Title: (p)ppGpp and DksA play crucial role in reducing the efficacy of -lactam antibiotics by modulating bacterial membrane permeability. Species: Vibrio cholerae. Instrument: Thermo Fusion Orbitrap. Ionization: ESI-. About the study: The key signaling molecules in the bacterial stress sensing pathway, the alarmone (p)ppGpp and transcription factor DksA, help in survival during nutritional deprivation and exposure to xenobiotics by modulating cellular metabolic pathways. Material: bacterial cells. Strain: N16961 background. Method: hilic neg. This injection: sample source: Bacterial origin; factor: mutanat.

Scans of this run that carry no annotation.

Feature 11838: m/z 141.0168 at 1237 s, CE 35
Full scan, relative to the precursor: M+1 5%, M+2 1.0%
59.013 999
78.918 23

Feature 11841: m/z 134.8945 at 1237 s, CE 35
59.013 259
99.925 447
134.894 999

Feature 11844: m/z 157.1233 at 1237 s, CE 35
59.014 999

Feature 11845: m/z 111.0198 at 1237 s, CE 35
60.373 950
63.405 795
65.840 944
68.318 947
71.007 872
77.622 791
78.080 860
78.706 999
78.984 846
79.449 833
89.250 832

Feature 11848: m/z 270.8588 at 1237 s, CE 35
59.013 999
74.922 407
78.040 409
85.913 480
144.880 461

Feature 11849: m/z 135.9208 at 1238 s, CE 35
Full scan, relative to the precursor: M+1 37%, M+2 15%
56.052 150
61.988 999
69.898 163
110.945 148

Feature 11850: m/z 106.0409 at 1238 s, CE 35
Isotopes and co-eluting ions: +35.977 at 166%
57.924 212
59.014 999
60.017 291
65.014 350
66.066 173

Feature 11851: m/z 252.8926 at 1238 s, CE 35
59.013 999
79.992 394
145.890 473

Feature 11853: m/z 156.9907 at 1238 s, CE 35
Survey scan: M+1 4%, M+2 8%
59.014 999

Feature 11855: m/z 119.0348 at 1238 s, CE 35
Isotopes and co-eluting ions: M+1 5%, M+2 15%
59.014 999

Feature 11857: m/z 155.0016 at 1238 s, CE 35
59.014 999
76.969 20

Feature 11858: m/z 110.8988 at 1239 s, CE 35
58.321 938
61.107 999
67.133 912
69.902 938

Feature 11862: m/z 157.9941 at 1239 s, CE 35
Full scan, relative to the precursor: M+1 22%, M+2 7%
59.014 999
60.017 267

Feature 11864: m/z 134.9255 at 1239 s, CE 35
59.013 999
60.993 493
90.035 315
90.935 311
99.925 842
107.050 441

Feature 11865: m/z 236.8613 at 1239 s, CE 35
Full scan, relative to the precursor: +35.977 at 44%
51.230 301
55.572 301
55.600 307
59.013 787
72.969 999
92.340 368
104.479 336
149.951 317
173.554 697
178.386 317

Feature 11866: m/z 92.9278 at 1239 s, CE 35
51.474 415
52.717 413
53.585 370
54.363 399
58.257 377
59.013 999
63.169 413
63.724 392
64.719 386
65.014 986
71.338 407
81.109 380
82.322 460
87.241 420

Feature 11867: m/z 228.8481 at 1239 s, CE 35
56.061 456
57.431 515
59.013 999
59.612 446
60.781 519
64.454 454
92.928 672
124.401 472
135.208 472

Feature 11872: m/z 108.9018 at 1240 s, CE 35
58.006 897
65.924 868
68.014 749
71.373 999
105.494 933

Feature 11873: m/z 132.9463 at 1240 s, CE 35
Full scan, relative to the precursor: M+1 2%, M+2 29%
51.691 151
52.952 146
54.244 163
59.014 999
62.547 160

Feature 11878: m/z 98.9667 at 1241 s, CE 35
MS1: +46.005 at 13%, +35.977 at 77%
50.512 207
58.976 204
59.013 318
60.208 196
60.993 999
86.839 205
89.174 223

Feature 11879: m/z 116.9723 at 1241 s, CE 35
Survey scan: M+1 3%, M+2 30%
59.013 999
73.029 462
99.925 657

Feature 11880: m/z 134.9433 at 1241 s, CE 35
59.013 865
81.971 370
99.925 999
100.136 388
130.127 340

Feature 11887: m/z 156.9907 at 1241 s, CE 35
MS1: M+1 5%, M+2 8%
59.014 999

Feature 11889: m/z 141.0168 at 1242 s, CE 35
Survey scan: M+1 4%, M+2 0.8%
59.014 999

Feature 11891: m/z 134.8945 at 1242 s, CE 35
55.021 173
59.013 598
75.095 171
75.102 184
83.963 170
99.925 343
107.050 230
125.160 206
134.894 999

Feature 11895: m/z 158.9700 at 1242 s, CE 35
59.014 999
60.017 36
60.993 81
61.018 35

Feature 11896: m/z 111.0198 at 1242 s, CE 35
74.884 907
84.048 893
99.946 959
111.020 999

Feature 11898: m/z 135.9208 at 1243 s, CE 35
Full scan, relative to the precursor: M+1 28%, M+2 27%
61.988 999
65.974 149
91.905 139
117.977 126

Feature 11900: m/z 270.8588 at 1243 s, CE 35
53.977 574
59.013 999
68.041 532
84.061 488
132.946 555
137.098 627
152.113 604
189.174 522
233.084 529

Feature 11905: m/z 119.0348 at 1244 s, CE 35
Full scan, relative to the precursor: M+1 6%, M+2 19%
59.014 999

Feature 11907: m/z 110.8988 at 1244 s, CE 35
65.643 871
67.865 845
74.109 812
74.149 802
75.195 838
79.233 999
93.844 809
94.286 885

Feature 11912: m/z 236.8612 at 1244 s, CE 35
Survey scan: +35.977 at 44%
56.022 400
59.013 831
72.969 999
109.086 423
111.095 370
153.078 442
174.971 440
186.030 483
195.781 458
215.823 424

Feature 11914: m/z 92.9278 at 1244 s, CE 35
53.577 418
55.887 429
59.013 523
61.366 434
65.014 999
75.852 503
76.786 482
83.909 408

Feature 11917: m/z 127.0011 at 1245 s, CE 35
50.676 245
59.013 999
59.253 216
66.506 242
69.520 224
69.779 289
84.312 240
94.798 264
102.430 282
110.748 293

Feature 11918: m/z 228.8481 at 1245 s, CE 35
54.943 652
59.013 999
92.928 896
109.113 685
126.035 815

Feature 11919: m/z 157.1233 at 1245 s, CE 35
59.014 999

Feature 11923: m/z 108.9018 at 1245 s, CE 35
52.233 923
61.448 999
73.847 895
75.214 948
76.474 842
79.910 845
95.292 950

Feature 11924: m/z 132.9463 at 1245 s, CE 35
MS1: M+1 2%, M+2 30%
53.298 145
59.014 999
96.413 163
125.901 137
126.110 130

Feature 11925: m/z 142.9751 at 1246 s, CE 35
59.013 999
64.033 26
80.916 80
112.031 35

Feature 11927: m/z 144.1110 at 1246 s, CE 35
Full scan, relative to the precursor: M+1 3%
61.988 938
72.973 514
94.980 551
128.153 577
144.111 999

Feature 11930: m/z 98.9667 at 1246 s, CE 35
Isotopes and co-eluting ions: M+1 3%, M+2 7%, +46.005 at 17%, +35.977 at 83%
59.013 207
60.904 231
60.993 999
72.945 177
78.988 223

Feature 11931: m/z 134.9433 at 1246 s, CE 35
59.013 808
99.925 999
102.998 387
107.049 477

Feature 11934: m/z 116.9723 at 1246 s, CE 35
59.013 999
99.925 738

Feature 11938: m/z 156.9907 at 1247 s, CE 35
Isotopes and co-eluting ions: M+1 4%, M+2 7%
59.014 999

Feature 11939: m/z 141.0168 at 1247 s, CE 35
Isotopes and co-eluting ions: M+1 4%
59.014 999
78.918 21

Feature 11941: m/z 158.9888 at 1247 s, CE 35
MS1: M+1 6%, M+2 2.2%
59.014 999
60.017 26
60.993 66
61.018 39

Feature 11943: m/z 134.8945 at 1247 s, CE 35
59.013 230
60.993 162
93.097 152
99.925 334
107.050 298
125.000 138
134.894 999

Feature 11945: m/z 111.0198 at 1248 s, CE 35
50.415 655
58.486 665
62.364 635
77.500 702
81.480 678
85.537 690
87.005 744
90.916 682
111.020 999

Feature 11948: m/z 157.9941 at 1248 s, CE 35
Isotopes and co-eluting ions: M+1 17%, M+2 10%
59.014 999
60.017 295
87.060 20

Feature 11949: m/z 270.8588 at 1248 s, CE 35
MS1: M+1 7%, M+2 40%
55.394 654
59.013 999
89.103 600
99.587 519
141.573 629
200.557 614

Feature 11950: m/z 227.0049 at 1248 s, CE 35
59.013 999
74.928 94
148.972 143
166.983 157

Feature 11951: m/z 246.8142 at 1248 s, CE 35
58.008 180
96.968 205
108.901 999
110.899 361
116.927 226
144.180 220
145.160 209
175.076 744
176.084 287
219.862 252

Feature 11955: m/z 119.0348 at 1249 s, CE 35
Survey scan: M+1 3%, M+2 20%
59.014 999

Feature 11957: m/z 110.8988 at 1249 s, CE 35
55.320 684
66.395 999
77.843 750
80.645 806
89.978 773
91.008 726
98.671 738

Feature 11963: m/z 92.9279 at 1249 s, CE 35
55.818 540
59.013 849
60.617 534
65.014 999
83.579 506

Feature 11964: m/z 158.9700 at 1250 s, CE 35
59.013 999
60.017 25
60.993 69
61.018 42

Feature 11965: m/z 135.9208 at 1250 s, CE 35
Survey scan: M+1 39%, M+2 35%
61.988 999
66.052 121
93.728 124
101.436 118
102.299 124
104.766 112
120.855 124

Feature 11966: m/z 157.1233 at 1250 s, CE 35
59.014 999

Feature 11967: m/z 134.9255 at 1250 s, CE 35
59.013 699
99.925 999
107.050 259
128.982 313

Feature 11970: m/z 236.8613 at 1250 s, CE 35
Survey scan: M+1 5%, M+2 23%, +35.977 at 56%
59.013 540
72.969 999
148.906 349
150.000 521
